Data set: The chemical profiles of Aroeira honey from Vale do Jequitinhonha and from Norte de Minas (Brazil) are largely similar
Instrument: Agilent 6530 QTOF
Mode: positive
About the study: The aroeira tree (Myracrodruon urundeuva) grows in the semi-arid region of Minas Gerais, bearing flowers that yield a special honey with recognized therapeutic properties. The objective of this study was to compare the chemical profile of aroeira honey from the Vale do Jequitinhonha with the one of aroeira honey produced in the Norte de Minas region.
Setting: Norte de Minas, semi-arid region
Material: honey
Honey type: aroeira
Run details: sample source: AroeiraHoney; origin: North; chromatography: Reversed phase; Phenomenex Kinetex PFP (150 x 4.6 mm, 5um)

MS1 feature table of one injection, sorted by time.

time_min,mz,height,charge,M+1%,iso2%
10.01,186.150,1.4e3,-,-,-
10.01,158.061,2.5e3,-,-,-
10.01,384.157,1.5e3,-,-,-
10.01,226.143,1.4e3,-,-,-
10.01,309.125,1.4e3,-,-,-
10.01,166.960,1.1e3,-,-,-
10.01,352.103,1.1e3,-,-,-
10.01,169.080,1.0e3,-,-,-
10.01,216.123,8.7e2,-,-,-
10.02,201.123,1.4e3,-,-,-
10.02,141.003,9.3e2,-,-,-
10.03,303.146,1.4e3,-,-,-
10.03,109.075,1.4e3,-,-,-
10.03,234.151,1.1e3,-,-,-
10.04,289.161,1.3e3,-,-,-
10.04,273.183,9.1e2,-,-,-
10.04,414.269,8.6e2,-,-,-
10.05,261.126,1.6e3,-,-,-
10.05,289.166,1.0e3,-,-,-
10.05,170.997,9.9e2,-,-,-
10.06,146.060,1.9e3,-,-,-
10.06,167.072,1.0e3,-,-,-
10.06,365.106,9.5e2,-,-,-
10.06,373.038,1.4e3,-,-,-
10.06,348.100,1.4e3,-,-,-
10.06,140.955,9.0e2,-,-,-
10.07,265.023,1.3e3,-,-,-
10.07,273.098,1.2e3,-,-,-
10.07,349.184,9.9e2,-,-,-
10.07,111.045,9.1e2,-,-,-
10.08,179.070,2.5e3,-,-,-
10.08,245.080,1.2e3,-,-,-
10.08,341.214,1.0e3,-,-,-
10.08,211.094,9.4e2,-,-,-
10.09,271.087,3.3e3,-,-,-
10.09,367.129,2.2e3,-,-,-
10.09,363.200,2.0e3,-,-,-
10.09,315.156,2.0e3,-,-,-
10.09,151.112,1.0e3,-,-,-
10.09,223.065,9.1e2,-,-,-
